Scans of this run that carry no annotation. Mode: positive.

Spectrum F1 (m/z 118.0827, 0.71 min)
<58.0655, 181>
<59.0733, 220>
<62.0723, 9>
<118.0828, 999>

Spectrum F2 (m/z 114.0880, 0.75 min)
<55.0546, 141>
<55.9573, 20>
<60.0447, 179>
<69.0701, 36>
<72.0446, 222>
<72.0809, 517>
<72.9372, 103>
<73.9124, 21>
<99.9214, 20>
<114.0880, 999>

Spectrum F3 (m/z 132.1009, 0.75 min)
<58.0655, 259>
<59.0733, 190>
<72.0809, 18>
<73.0479, 10>
<73.0842, 33>
<90.9006, 31>
<115.0914, 60>
<132.1010, 999>

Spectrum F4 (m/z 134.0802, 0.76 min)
<56.0499, 277>
<60.0811, 47>
<74.0238, 332>
<74.0602, 902>
<88.0374, 200>
<92.8969, 288>
<92.9003, 48>
<98.0922, 84>
<102.0861, 999>
<134.0802, 46>

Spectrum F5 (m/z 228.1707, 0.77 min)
<70.0653, 352>
<72.0809, 190>
<84.0796, 142>
<86.0588, 506>
<112.0716, 272>
<114.0881, 498>
<143.1180, 164>
<157.0973, 145>
<157.1337, 360>
<228.1708, 999>

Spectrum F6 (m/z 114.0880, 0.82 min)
<55.0546, 59>
<60.0447, 75>
<72.0445, 102>
<72.0809, 161>
<72.9373, 999>
<79.0543, 30>
<90.9451, 244>
<114.0880, 580>

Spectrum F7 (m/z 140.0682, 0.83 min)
<54.9473, 446>
<70.9420, 418>
<74.0965, 920>
<88.9505, 127>
<96.0748, 86>
<111.9643, 545>
<114.0856, 91>
<116.9685, 344>
<129.9781, 120>
<140.0682, 999>

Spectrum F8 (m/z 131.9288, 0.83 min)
<58.0655, 280>
<59.0733, 221>
<72.0809, 41>
<73.0843, 71>
<90.9006, 999>
<108.9098, 62>
<115.0914, 137>
<131.9288, 101>

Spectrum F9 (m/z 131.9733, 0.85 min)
<58.0655, 396>
<59.0733, 296>
<72.0809, 36>
<73.0843, 74>
<90.9006, 999>
<108.9099, 56>
<115.0913, 138>

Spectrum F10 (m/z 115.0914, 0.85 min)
<55.0182, 216>
<55.9348, 203>
<69.0701, 282>
<70.0289, 292>
<70.0653, 254>
<72.0445, 237>
<72.9372, 705>
<73.0398, 530>
<73.9377, 602>
<115.0913, 999>

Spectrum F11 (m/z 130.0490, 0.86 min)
<56.0499, 34>
<70.0653, 48>
<71.0493, 45>
<84.0432, 552>
<84.0796, 999>
<88.9060, 127>
<130.0490, 69>

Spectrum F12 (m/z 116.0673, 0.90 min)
<70.0653, 999>
<74.9377, 169>
<92.9448, 42>
<98.0922, 46>
<116.0673, 147>

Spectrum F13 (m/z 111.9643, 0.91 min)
<67.0545, 55>
<70.0653, 393>
<70.9420, 999>
<84.0796, 105>
<88.9504, 286>
<94.0617, 38>
<95.0205, 48>
<111.9643, 118>

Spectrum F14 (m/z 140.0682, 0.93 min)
<54.9473, 918>
<57.9351, 132>
<70.9419, 758>
<72.9576, 112>
<74.0965, 541>
<88.9504, 243>
<111.9642, 999>
<116.9685, 807>
<129.9780, 195>
<140.0682, 639>

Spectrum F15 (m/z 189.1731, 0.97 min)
<58.0655, 194>
<70.0653, 623>
<72.0809, 125>
<112.0716, 999>
<113.1113, 193>
<114.0881, 262>
<115.0914, 405>
<129.1004, 112>
<130.0854, 130>
<172.1525, 756>

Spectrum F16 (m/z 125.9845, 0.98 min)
<56.0499, 65>
<71.0493, 65>
<84.0432, 72>
<84.0796, 109>
<84.9364, 130>
<84.9585, 999>
<98.0921, 169>
<102.9429, 148>
<102.9650, 77>

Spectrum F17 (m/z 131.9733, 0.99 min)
<58.0655, 111>
<59.0733, 78>
<90.9006, 999>
<108.9099, 62>
<115.0915, 31>

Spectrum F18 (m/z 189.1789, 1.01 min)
<70.0653, 626>
<84.0796, 43>
<112.0716, 999>
<126.0896, 68>
<129.1004, 140>
<130.0854, 118>
<172.0969, 122>
<189.1791, 39>

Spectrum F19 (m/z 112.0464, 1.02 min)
<67.0544, 34>
<69.0449, 55>
<70.0653, 114>
<70.9420, 83>
<84.0796, 15>
<88.9504, 18>
<94.0366, 13>
<94.0617, 26>
<95.0205, 159>
<112.0464, 999>

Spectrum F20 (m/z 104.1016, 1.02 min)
<56.0499, 11>
<58.0655, 124>
<60.0811, 292>
<61.0109, 36>
<62.0603, 26>
<104.1016, 999>

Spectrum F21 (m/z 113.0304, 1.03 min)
<70.0289, 438>
<95.0205, 31>
<96.0045, 256>
<113.0304, 999>

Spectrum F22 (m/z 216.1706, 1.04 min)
<72.0445, 52>
<72.0809, 85>
<86.0588, 346>
<99.0873, 241>
<100.0713, 999>
<114.0880, 165>
<118.0828, 498>
<156.0403, 66>
<199.1441, 104>
<216.1707, 882>

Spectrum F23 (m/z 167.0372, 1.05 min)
<57.0339, 367>
<65.0058, 454>
<84.0796, 133>
<84.9585, 411>
<85.0272, 259>
<103.0337, 999>
<121.0291, 453>
<137.1074, 49>
<139.1229, 48>
<167.0372, 88>

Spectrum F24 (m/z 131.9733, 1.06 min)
<58.0655, 92>
<59.0733, 98>
<90.9006, 999>
<108.9098, 67>
<122.0166, 36>

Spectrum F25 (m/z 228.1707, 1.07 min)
<70.0653, 270>
<84.0796, 153>
<86.0588, 345>
<100.0713, 367>
<112.0716, 178>
<114.0880, 329>
<138.0550, 137>
<143.1180, 211>
<157.1336, 259>
<228.1707, 999>

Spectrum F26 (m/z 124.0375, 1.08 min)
<59.9367, 8>
<59.9432, 11>
<78.0339, 37>
<79.0372, 6>
<80.0495, 133>
<81.0523, 98>
<96.0409, 77>
<97.0435, 26>
<107.0274, 6>
<124.0376, 999>

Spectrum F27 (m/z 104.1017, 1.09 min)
<58.0655, 111>
<60.0811, 287>
<104.1016, 999>

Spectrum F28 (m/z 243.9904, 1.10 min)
<72.9372, 535>
<113.9604, 999>
<128.9614, 475>
<131.9733, 227>
<153.9950, 926>
<156.9584, 420>
<174.9689, 348>
<197.9848, 795>
<215.9953, 404>
<243.9903, 250>

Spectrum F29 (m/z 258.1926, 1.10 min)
<70.0653, 310>
<84.0432, 51>
<84.0796, 34>
<86.0951, 64>
<104.1016, 189>
<112.0828, 353>
<118.0828, 433>
<140.0681, 48>
<141.0716, 43>
<141.1135, 999>

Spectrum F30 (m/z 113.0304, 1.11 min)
<64.0797, 23>
<67.0544, 21>
<70.0289, 458>
<70.0653, 19>
<71.0606, 18>
<71.9404, 134>
<72.9372, 23>
<95.0205, 41>
<96.0045, 286>
<113.0304, 999>

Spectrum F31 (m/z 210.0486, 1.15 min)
<53.0390, 114>
<70.0653, 109>
<72.0809, 101>
<84.0432, 391>
<84.0796, 142>
<141.0005, 108>
<150.0551, 140>
<164.0298, 351>
<191.9347, 91>
<210.0485, 999>

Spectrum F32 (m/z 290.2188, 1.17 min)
<58.0655, 211>
<84.0432, 32>
<113.1032, 77>
<114.0881, 226>
<115.0833, 38>
<118.0828, 393>
<156.1132, 140>
<161.0921, 50>
<173.1398, 999>

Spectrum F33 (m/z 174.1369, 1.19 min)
<72.0445, 75>
<72.0809, 107>
<73.0843, 81>
<113.1032, 95>
<114.0881, 348>
<114.1074, 317>
<115.0914, 999>
<116.0866, 94>
<157.1166, 512>
<174.1369, 152>

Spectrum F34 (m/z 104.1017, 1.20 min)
<58.0655, 133>
<59.0733, 9>
<60.0811, 275>
<104.1017, 999>

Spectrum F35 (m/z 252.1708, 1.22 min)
<60.0447, 17>
<72.0446, 53>
<72.0809, 148>
<114.0881, 238>
<139.0867, 154>
<207.9788, 7>
<219.8763, 11>
<223.9736, 7>
<224.9706, 10>
<252.1707, 999>

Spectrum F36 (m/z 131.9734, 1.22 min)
<58.0655, 45>
<59.0733, 41>
<84.0432, 70>
<90.9006, 999>
<98.9989, 33>
<108.9099, 71>
<122.0165, 54>

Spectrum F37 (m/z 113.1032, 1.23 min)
<64.0804, 13>
<67.0545, 18>
<70.0290, 152>
<71.9404, 56>
<72.9373, 102>
<90.9452, 24>
<95.0206, 14>
<95.0821, 9>
<96.0046, 94>
<113.1032, 999>

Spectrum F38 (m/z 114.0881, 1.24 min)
<69.0701, 34>
<72.9373, 999>
<79.0543, 51>
<90.9451, 192>
<96.0773, 34>
<114.0881, 378>

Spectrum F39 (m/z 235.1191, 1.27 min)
<70.0653, 146>
<82.0520, 53>
<83.0598, 14>
<110.0673, 381>
<138.0663, 18>
<162.1026, 67>
<166.0613, 34>
<207.1241, 38>
<217.1085, 23>
<235.1191, 999>

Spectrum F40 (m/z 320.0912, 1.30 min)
<68.0497, 246>
<76.0216, 635>
<76.0394, 156>
<84.0432, 526>
<88.0196, 999>
<114.0517, 854>
<142.0500, 604>
<162.0219, 431>
<179.0485, 567>
<191.0485, 743>

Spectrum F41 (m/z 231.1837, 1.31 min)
<72.0445, 60>
<100.0713, 999>
<101.0739, 692>
<114.0880, 63>
<115.0913, 71>
<214.1630, 60>

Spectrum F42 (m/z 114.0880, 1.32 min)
<69.0701, 33>
<72.9373, 999>
<79.0542, 44>
<90.9451, 191>
<114.0880, 361>

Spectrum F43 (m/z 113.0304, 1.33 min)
<67.0545, 66>
<70.0289, 397>
<71.9404, 182>
<72.9373, 29>
<95.0093, 21>
<95.0205, 31>
<95.0457, 22>
<95.0821, 34>
<96.0045, 251>
<113.0304, 999>

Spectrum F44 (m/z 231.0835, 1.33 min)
<72.0445, 56>
<100.0713, 999>
<101.0739, 708>
<114.0881, 60>
<115.0913, 78>
<214.1629, 55>

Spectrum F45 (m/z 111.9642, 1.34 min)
<67.0544, 32>
<68.0496, 32>
<70.0653, 350>
<70.9419, 999>
<84.0432, 42>
<84.0796, 39>
<88.9504, 382>
<94.0617, 37>
<111.9642, 106>

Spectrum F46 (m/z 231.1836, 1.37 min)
<72.0445, 78>
<100.0713, 999>
<101.0739, 751>
<114.0880, 82>
<115.0914, 78>
<214.1631, 61>

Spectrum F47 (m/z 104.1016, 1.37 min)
<58.0655, 159>
<60.0811, 261>
<97.0035, 9>
<104.1017, 999>

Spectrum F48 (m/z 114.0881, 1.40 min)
<69.0701, 36>
<72.9373, 999>
<79.0543, 44>
<90.9451, 173>
<96.0772, 41>
<114.0881, 466>

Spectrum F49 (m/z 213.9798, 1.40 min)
<53.0390, 309>
<72.9373, 407>
<90.9451, 122>
<95.0457, 241>
<105.0401, 76>
<113.9604, 999>
<131.9733, 191>
<141.0005, 724>
<144.9583, 86>
<158.0271, 448>

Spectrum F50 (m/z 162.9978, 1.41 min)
<57.0703, 98>
<62.9820, 999>
<89.0578, 68>
<102.0498, 38>
<103.0530, 65>
<132.0800, 45>
<139.9822, 69>
<144.9585, 54>
<144.9873, 34>
<162.9978, 381>

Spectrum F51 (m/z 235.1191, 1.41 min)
<70.0653, 144>
<82.0520, 55>
<110.0673, 419>
<131.0595, 42>
<162.1026, 65>
<166.0611, 43>
<189.0659, 27>
<207.1240, 44>
<217.1084, 25>
<235.1190, 999>

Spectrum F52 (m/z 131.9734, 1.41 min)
<58.0655, 33>
<69.0701, 94>
<86.0952, 658>
<90.9006, 999>
<108.9098, 55>
<122.0167, 37>

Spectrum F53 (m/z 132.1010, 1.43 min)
<69.0701, 141>
<86.0952, 999>
<90.9006, 185>
<132.1010, 37>

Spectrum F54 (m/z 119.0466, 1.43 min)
<56.9426, 107>
<58.0655, 62>
<59.0733, 56>
<60.0766, 94>
<65.0388, 71>
<72.9373, 111>
<74.9529, 56>
<90.9450, 101>
<91.0516, 999>
<119.0466, 294>

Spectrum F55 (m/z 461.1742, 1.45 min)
<226.0685, 178>
<244.0791, 88>
<258.0948, 57>
<429.1479, 641>
<461.1740, 999>

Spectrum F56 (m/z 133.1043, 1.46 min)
<69.0701, 35>
<70.0734, 168>
<86.0952, 207>
<87.0979, 999>
<92.8970, 65>
<105.0653, 45>

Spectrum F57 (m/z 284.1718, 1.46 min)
<70.0653, 30>
<72.0445, 43>
<97.0718, 65>
<100.0713, 999>
<117.0989, 55>
<168.0768, 401>
<171.1492, 62>
<267.1452, 43>
<284.1718, 410>

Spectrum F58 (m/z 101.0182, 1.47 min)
<55.0182, 583>
<55.0546, 179>
<59.0495, 47>
<73.0285, 999>
<83.0849, 184>
<101.0182, 188>

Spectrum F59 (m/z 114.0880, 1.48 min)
<69.0701, 68>
<70.0734, 68>
<72.9372, 999>
<79.0542, 66>
<90.9450, 197>
<96.0772, 53>
<114.0880, 705>

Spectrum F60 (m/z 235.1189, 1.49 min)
<70.0653, 154>
<82.0520, 51>
<110.0673, 473>
<131.0595, 84>
<162.1026, 69>
<166.0612, 40>
<189.0659, 52>
<193.9301, 39>
<207.1241, 42>
<235.1190, 999>

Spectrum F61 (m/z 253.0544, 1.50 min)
<81.0694, 39>
<140.0819, 60>
<178.0224, 95>
<184.9305, 45>
<184.9798, 361>
<210.0485, 601>
<221.0282, 999>
<229.9278, 138>
<236.0279, 496>
<253.0545, 218>

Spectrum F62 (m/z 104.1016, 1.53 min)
<58.0655, 170>
<59.0733, 9>
<60.0811, 275>
<104.1016, 999>

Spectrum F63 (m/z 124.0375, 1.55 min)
<59.9430, 16>
<78.0339, 13>
<80.0495, 109>
<96.0409, 106>
<112.0352, 29>
<124.0376, 999>

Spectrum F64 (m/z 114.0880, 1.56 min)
<69.0701, 62>
<72.9373, 999>
<79.0543, 96>
<90.9451, 169>
<96.0773, 56>
<114.0881, 716>

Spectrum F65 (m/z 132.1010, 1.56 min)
<55.0546, 33>
<69.0701, 148>
<86.0952, 999>
<90.9006, 367>
<98.9989, 42>
<122.0166, 64>
<132.1009, 56>

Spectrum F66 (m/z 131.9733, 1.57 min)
<69.0701, 102>
<86.0952, 999>
<90.9006, 256>
<98.9989, 33>
<122.0166, 31>

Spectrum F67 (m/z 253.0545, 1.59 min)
<83.0210, 40>
<113.0306, 32>
<178.0223, 80>
<184.9797, 68>
<193.0220, 47>
<210.0486, 599>
<221.0282, 999>
<229.9279, 70>
<236.0278, 717>
<253.0543, 194>

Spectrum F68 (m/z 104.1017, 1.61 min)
<58.0655, 187>
<60.0811, 289>
<97.0034, 10>
<104.1017, 999>

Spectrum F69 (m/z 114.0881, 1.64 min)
<69.0701, 76>
<72.0809, 107>
<72.9372, 999>
<79.0542, 106>
<90.9450, 193>
<96.0772, 58>
<97.0717, 119>
<114.0880, 868>

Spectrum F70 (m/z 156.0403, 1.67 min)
<58.0655, 999>
<70.0653, 430>
<71.0686, 456>
<72.0809, 127>
<85.0748, 161>
<86.0224, 348>
<113.0304, 330>
<113.0861, 181>
<132.9574, 122>
<156.0405, 285>

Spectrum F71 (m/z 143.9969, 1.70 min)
<56.0499, 140>
<58.9430, 155>
<73.0843, 114>
<84.0432, 345>
<84.9585, 249>
<98.0670, 301>
<100.0907, 230>
<114.9530, 221>
<116.9686, 999>
<117.9764, 130>

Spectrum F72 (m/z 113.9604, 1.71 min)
<69.0701, 101>
<72.9373, 999>
<79.0543, 102>
<90.9450, 178>
<96.0773, 73>
<113.9604, 92>

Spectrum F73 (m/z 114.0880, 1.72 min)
<69.0701, 84>
<72.9373, 999>
<79.0543, 102>
<90.9451, 172>
<96.0773, 74>
<114.0881, 856>

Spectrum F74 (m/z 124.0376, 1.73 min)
<59.9433, 16>
<68.0496, 9>
<78.0339, 16>
<80.0495, 101>
<81.0523, 6>
<81.0567, 7>
<96.0409, 96>
<96.0773, 18>
<112.0352, 33>
<124.0376, 999>

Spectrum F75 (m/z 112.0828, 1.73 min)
<70.0653, 999>
<70.9420, 199>
<88.9504, 71>
<112.0828, 31>

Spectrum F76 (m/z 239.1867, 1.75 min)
<58.0655, 92>
<70.0653, 999>
<83.0598, 416>
<101.1022, 114>
<112.0716, 832>
<114.0880, 659>
<157.1336, 837>
<169.1336, 111>
<212.1757, 299>
<239.1866, 179>

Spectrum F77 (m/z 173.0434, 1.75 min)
<72.0809, 156>
<90.9006, 153>
<90.9451, 86>
<113.1032, 291>
<114.0881, 999>
<115.0833, 93>
<131.9288, 151>
<149.9404, 139>
<156.1133, 342>
<173.0435, 647>

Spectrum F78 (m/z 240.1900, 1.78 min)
<70.0653, 999>
<71.0687, 376>
<83.0598, 360>
<112.0716, 663>
<113.0749, 527>
<114.0881, 477>
<115.0914, 360>
<157.1336, 409>
<158.1370, 675>
<213.1790, 309>

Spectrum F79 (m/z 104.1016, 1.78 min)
<58.0655, 141>
<60.0811, 272>
<97.0033, 9>
<104.1016, 999>

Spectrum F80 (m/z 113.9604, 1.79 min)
<69.0700, 92>
<72.0809, 31>
<72.9372, 999>
<79.0542, 138>
<90.9450, 210>
<96.0772, 78>
<97.0605, 34>
<113.9604, 114>

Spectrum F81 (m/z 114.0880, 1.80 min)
<69.0700, 95>
<72.9372, 999>
<79.0542, 120>
<90.9450, 195>
<96.0772, 80>
<114.0880, 993>

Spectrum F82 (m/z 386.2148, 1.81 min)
<72.0809, 487>
<100.0713, 706>
<117.0988, 66>
<169.1335, 169>
<171.1492, 187>
<188.1757, 999>

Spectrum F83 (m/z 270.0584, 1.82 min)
<123.0026, 11>
<124.0352, 63>
<138.0550, 32>
<141.0158, 121>
<152.0318, 136>
<170.0423, 191>
<198.1602, 17>
<226.1314, 11>
<252.0478, 23>
<270.0583, 999>

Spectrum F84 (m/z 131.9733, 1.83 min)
<86.0952, 999>
<89.9372, 34>
<90.9006, 620>
<98.9989, 77>
<107.9457, 37>
<108.9098, 50>
<108.9470, 33>
<122.0166, 194>

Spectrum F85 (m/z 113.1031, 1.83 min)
<67.0544, 67>
<69.0701, 82>
<70.0289, 223>
<71.9404, 79>
<72.9373, 107>
<86.0952, 38>
<90.9451, 35>
<95.0820, 35>
<96.0045, 142>
<113.1032, 999>

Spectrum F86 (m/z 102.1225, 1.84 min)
<56.0498, 37>
<58.0655, 210>
<60.0447, 46>
<72.0809, 41>
<74.0601, 44>
<74.0965, 202>
<85.0272, 41>
<87.0660, 118>
<97.0033, 38>
<102.1225, 999>

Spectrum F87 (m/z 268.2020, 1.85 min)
<70.0653, 658>
<110.0560, 260>
<110.0924, 167>
<112.0716, 372>
<114.0880, 330>
<138.0914, 924>
<140.1070, 243>
<157.1336, 218>
<169.1336, 999>
<268.2019, 918>

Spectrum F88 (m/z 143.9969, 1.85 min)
<56.9651, 269>
<58.9430, 260>
<84.0432, 519>
<84.9585, 230>
<98.0670, 254>
<99.0874, 276>
<100.0906, 712>
<101.0182, 220>
<114.9529, 169>
<116.9685, 999>

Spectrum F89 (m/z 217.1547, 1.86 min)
<70.0653, 54>
<72.0445, 74>
<72.0809, 179>
<80.9473, 106>
<84.0796, 512>
<114.0881, 551>
<129.1004, 44>
<143.1180, 524>
<188.0795, 75>
<217.1547, 999>

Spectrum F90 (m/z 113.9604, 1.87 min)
<69.0701, 111>
<72.9372, 999>
<79.0542, 158>
<90.9450, 176>
<96.0773, 70>
<97.0605, 32>
<113.9603, 102>

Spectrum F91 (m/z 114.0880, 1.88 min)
<69.0700, 101>
<72.9372, 756>
<79.0542, 102>
<90.9450, 159>
<96.0772, 82>
<97.0605, 26>
<114.0880, 999>

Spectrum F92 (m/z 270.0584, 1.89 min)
<72.0809, 31>
<124.0351, 69>
<138.0550, 100>
<141.0159, 103>
<152.0319, 156>
<170.0424, 202>
<219.0062, 107>
<228.9905, 44>
<247.0012, 57>
<270.0584, 999>

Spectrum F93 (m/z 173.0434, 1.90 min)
<72.0809, 192>
<86.0951, 201>
<90.9006, 155>
<113.1031, 335>
<114.0880, 999>
<131.9288, 151>
<149.9403, 173>
<155.1178, 188>
<156.1131, 413>
<173.0434, 260>

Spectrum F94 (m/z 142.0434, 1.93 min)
<56.9426, 449>
<69.0449, 41>
<72.9373, 373>
<74.9529, 44>
<90.9450, 124>
<94.0366, 137>
<112.0464, 95>
<113.9604, 553>
<131.9734, 86>
<142.0435, 999>

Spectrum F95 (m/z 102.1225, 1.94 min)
<56.0499, 31>
<58.0655, 205>
<60.0448, 32>
<72.0809, 38>
<74.0602, 51>
<74.0966, 204>
<85.0272, 40>
<87.0660, 93>
<97.0034, 37>
<102.1225, 999>

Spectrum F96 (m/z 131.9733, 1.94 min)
<71.9294, 47>
<72.9299, 60>
<86.0952, 879>
<90.9006, 999>
<90.9377, 59>
<98.9989, 185>
<107.9456, 71>
<108.9099, 79>
<108.9469, 60>
<122.0166, 340>

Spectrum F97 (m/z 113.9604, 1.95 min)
<69.0701, 89>
<72.9373, 999>
<79.0543, 162>
<90.9451, 201>
<96.0772, 142>
<97.0606, 33>
<113.9604, 113>

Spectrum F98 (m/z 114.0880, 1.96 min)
<68.0497, 20>
<69.0701, 83>
<72.0809, 28>
<72.9373, 639>
<79.0543, 124>
<90.9451, 104>
<96.0772, 66>
<97.0605, 28>
<114.0881, 999>

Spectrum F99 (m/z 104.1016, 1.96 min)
<58.0655, 137>
<60.0811, 280>
<104.1016, 999>

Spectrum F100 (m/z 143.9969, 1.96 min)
<58.0291, 145>
<58.9429, 109>
<84.0432, 226>
<84.9585, 314>
<94.0365, 102>
<98.0557, 138>
<98.0669, 172>
<100.0906, 110>
<114.9529, 212>
<116.9685, 999>

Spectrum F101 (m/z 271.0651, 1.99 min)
<135.0019, 38>
<179.0064, 999>
<183.0377, 144>
<196.0329, 397>
<211.0326, 548>
<222.0122, 521>
<228.0591, 54>
<254.0384, 964>
<271.0617, 83>

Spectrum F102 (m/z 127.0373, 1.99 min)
<54.0343, 49>
<56.0499, 66>
<82.0282, 95>
<84.0432, 306>
<109.0245, 44>
<109.0357, 282>
<110.0197, 999>

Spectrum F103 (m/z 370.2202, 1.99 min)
<58.0655, 645>
<70.0653, 884>
<84.0796, 125>
<101.1022, 870>
<112.0716, 999>
<114.0880, 259>
<142.0248, 155>
<157.1336, 420>
<212.1757, 674>
<214.0934, 193>

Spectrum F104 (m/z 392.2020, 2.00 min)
<58.0655, 655>
<70.0653, 999>
<82.0645, 58>
<84.0796, 158>
<101.1022, 713>
<112.0716, 855>
<212.1757, 467>
<222.1577, 332>
<234.1577, 762>
<392.2016, 281>

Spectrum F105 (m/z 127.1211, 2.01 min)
<54.0342, 52>
<56.0499, 80>
<81.0329, 34>
<82.0282, 104>
<84.0432, 317>
<109.0245, 65>
<109.0357, 287>
<110.0197, 999>
<127.1211, 241>

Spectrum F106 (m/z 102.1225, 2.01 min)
<56.0499, 27>
<58.0655, 197>
<60.0447, 43>
<72.0810, 45>
<74.0602, 38>
<74.0965, 203>
<85.0272, 44>
<87.0660, 103>
<97.0034, 49>
<102.1225, 999>

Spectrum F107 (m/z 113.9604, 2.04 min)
<69.0700, 123>
<72.9372, 999>
<79.0542, 177>
<90.9450, 241>
<96.0772, 133>
<97.0605, 57>
<113.9604, 112>

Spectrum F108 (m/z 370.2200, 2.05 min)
<58.0655, 659>
<70.0653, 978>
<84.0796, 131>
<101.1022, 889>
<112.0716, 999>
<114.0881, 304>
<142.0248, 175>
<157.1337, 436>
<212.1758, 792>
<214.0934, 201>

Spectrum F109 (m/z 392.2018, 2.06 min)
<58.0655, 782>
<70.0653, 999>
<84.0796, 192>
<101.1022, 735>
<112.0716, 886>
<155.1180, 71>
<212.1758, 519>
<222.1577, 377>
<234.1577, 836>
<392.2016, 320>

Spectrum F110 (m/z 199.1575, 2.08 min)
<60.0447, 39>
<72.0445, 131>
<72.0809, 290>
<73.0478, 52>
<73.0842, 169>
<85.0748, 999>
<86.0781, 655>
<114.0880, 358>
<115.0913, 489>

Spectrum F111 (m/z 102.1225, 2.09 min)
<56.0498, 28>
<58.0655, 186>
<60.0447, 38>
<72.0809, 32>
<74.0601, 43>
<74.0965, 220>
<85.0272, 35>
<87.0660, 91>
<97.0033, 47>
<102.1225, 999>

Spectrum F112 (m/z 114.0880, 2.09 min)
<69.0700, 84>
<72.0809, 22>
<72.9372, 671>
<79.0542, 120>
<90.9450, 138>
<96.0772, 70>
<97.0606, 29>
<114.0880, 999>

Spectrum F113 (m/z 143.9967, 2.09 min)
<58.0655, 138>
<58.9430, 220>
<69.0700, 149>
<84.0796, 331>
<84.9585, 481>
<85.0272, 238>
<98.0557, 365>
<114.9528, 189>
<116.9685, 999>
<117.9763, 152>

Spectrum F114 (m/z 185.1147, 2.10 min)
<60.0447, 245>
<70.0653, 999>
<98.0557, 50>
<114.9529, 70>
<116.9685, 71>
<125.0691, 58>
<139.0866, 108>
<157.0972, 220>
<167.0815, 61>
<185.1148, 109>

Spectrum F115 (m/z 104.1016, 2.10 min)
<58.0655, 169>
<60.0811, 289>
<97.0034, 16>
<104.1016, 999>

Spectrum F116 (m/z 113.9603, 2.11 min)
<69.0700, 158>
<72.9372, 999>
<79.0542, 204>
<90.9450, 182>
<96.0772, 125>
<97.0605, 41>
<113.9603, 107>

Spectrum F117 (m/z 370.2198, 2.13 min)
<58.0655, 649>
<70.0653, 953>
<84.0796, 155>
<101.1022, 916>
<112.0716, 999>
<114.0881, 344>
<142.0248, 175>
<157.1336, 390>
<212.1757, 655>
<214.0934, 165>

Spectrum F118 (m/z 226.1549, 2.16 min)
<70.0653, 170>
<84.0796, 177>
<125.0692, 378>
<154.0737, 46>
<181.1335, 82>
<209.1285, 999>
<226.1550, 686>

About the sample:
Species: Caenorhabditis elegans
MS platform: Q Exactive HF
Preparation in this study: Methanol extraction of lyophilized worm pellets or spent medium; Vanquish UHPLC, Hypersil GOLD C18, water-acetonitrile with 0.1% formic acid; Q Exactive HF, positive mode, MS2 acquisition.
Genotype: cest-33 mutant
Material: worm body (endo-metabolome)
Method: positive ion mode
Title: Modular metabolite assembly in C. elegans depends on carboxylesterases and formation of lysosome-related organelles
